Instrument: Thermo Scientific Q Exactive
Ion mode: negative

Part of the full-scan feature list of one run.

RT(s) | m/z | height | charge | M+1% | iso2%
180 | 661.275 | 1.0e6 | 1 | 34 | -
180 | 476.278 | 9.9e5 | 1 | 24 | -
181 | 531.304 | 2.4e6 | - | - | -
181 | 560.329 | 2.1e6 | - | - | -
181 | 556.319 | 1.2e6 | - | - | -
181 | 172.040 | 2.2e6 | 1 | 11 | -
181 | 464.301 | 1.0e6 | 1 | 30 | -
184 | 224.067 | 2.2e6 | - | - | -
184 | 258.055 | 1.1e6 | 1 | 9 | -
184 | 197.808 | 2.7e6 | - | - | -
184 | 195.811 | 2.1e6 | - | - | -
184 | 199.805 | 1.2e6 | - | - | -
186 | 160.842 | 1.8e6 | - | - | -
186 | 162.839 | 1.8e6 | - | - | -
189 | 134.894 | 2.1e6 | - | - | -
189 | 92.928 | 1.3e6 | - | - | -
190 | 173.004 | 1.1e6 | 1 | 4 | 38
190 | 85.999 | 1.7e6 | - | - | -
199 | 514.283 | 2.6e6 | 1 | 28 | -
200 | 71.013 | 1.5e6 | - | - | -
202 | 840.575 | 1.1e6 | 1 | 52 | 17
208 | 141.017 | 1.8e6 | 1 | 5 | -
208 | 160.842 | 1.3e6 | - | - | -
208 | 162.839 | 1.3e6 | - | - | -
209 | 119.017 | 1.5e6 | - | - | -
212 | 155.001 | 1.3e6 | - | - | -
212 | 94.980 | 1.7e6 | - | - | -
223 | 126.905 | 1.4e6 | - | - | -
235 | 255.233 | 3.9e6 | 1 | 18 | -
235 | 144.045 | 2.0e6 | - | - | -
235 | 159.064 | 1.2e6 | - | - | -
237 | 158.061 | 1.0e7 | - | - | -
240 | 80.916 | 3.3e6 | - | - | -
240 | 78.919 | 2.8e6 | - | - | -
246 | 293.176 | 2.8e6 | 1 | 19 | 2
247 | 89.024 | 1.1e6 | - | - | -
247 | 117.019 | 9.5e5 | 1 | 5 | -
249 | 248.997 | 8.6e6 | 1 | 11 | 1
250 | 189.004 | 1.4e6 | - | - | -
255 | 101.024 | 1.6e6 | 1 | 5 | -
255 | 157.123 | 1.8e6 | 1 | 10 | -
257 | 555.272 | 1.0e6 | 1 | 32 | 5
257 | 143.107 | 1.1e6 | 1 | 9 | -
258 | 87.009 | 1.9e6 | 1 | 4 | -
260 | 241.073 | 2.8e6 | 1 | 13 | -
261 | 514.284 | 1.5e6 | 1 | 29 | 4
261 | 95.025 | 1.4e6 | 1 | 5 | -
265 | 816.531 | 1.4e6 | 1 | 49 | 38
265 | 840.575 | 9.4e5 | 1 | 50 | 16
279 | 254.981 | 2.0e6 | 1 | 6 | 4
406 | 204.043 | 1.3e6 | - | - | -
406 | 150.056 | 1.7e6 | - | - | -
408 | 168.066 | 5.3e6 | - | - | -
419 | 293.176 | 3.3e6 | - | - | -
421 | 329.152 | 1.1e6 | 1 | 19 | 33
430 | 287.612 | 1.9e6 | 2 | 36 | -
430 | 288.619 | 1.4e6 | 2 | 31 | -
431 | 295.609 | 1.6e6 | 2 | 33 | -
431 | 554.345 | 2.0e6 | 1 | 29 | 6
431 | 602.345 | 1.3e6 | 1 | 35 | 7
431 | 582.377 | 1.3e6 | 1 | 27 | 7
431 | 296.617 | 1.1e6 | 2 | 33 | -
432 | 514.283 | 2.3e7 | 1 | 28 | 4
432 | 530.301 | 1.7e7 | 1 | 26 | 31
432 | 578.301 | 1.3e7 | 1 | 31 | 31
432 | 558.333 | 1.2e7 | 1 | 28 | 31
432 | 554.301 | 5.9e6 | 1 | 30 | 30
432 | 512.268 | 3.4e6 | 1 | 30 | -
432 | 500.278 | 3.1e6 | 1 | 26 | 4
432 | 219.037 | 2.8e6 | - | - | -
432 | 602.301 | 2.8e6 | 1 | 31 | 28
432 | 480.309 | 2.2e6 | 1 | 25 | 6
432 | 452.278 | 2.1e6 | 1 | 25 | 5
432 | 556.317 | 2.0e6 | 1 | 29 | 30
432 | 599.319 | 1.8e6 | 1 | 30 | 8
432 | 524.277 | 1.8e6 | 1 | 37 | -
432 | 620.292 | 1.1e6 | 1 | 32 | -
433 | 619.288 | 3.4e6 | - | - | -
456 | 279.039 | 1.3e6 | 1 | 12 | -
463 | 462.989 | 1.6e6 | - | - | -
466 | 327.486 | 1.1e6 | - | - | -
466 | 246.982 | 1.3e6 | - | - | -
467 | 407.989 | 1.0e6 | - | - | -
467 | 409.986 | 1.4e6 | - | - | -
467 | 464.986 | 1.0e6 | 1 | 37 | -
467 | 248.979 | 2.2e6 | - | - | -
467 | 303.979 | 1.9e6 | - | - | -
467 | 382.486 | 9.5e5 | - | - | -
469 | 142.973 | 1.1e7 | - | - | -
469 | 87.972 | 7.2e6 | - | - | -
469 | 301.982 | 2.4e6 | - | - | -
469 | 140.976 | 1.2e7 | - | - | -
469 | 193.979 | 7.2e6 | - | - | -
469 | 72.943 | 6.4e6 | - | - | -
469 | 144.970 | 3.8e6 | - | - | -
469 | 125.946 | 2.4e6 | - | - | -
469 | 250.976 | 1.4e6 | - | - | -
469 | 108.920 | 1.4e6 | - | - | -
469 | 299.985 | 1.1e6 | - | - | -
469 | 199.970 | 1.1e6 | - | - | -
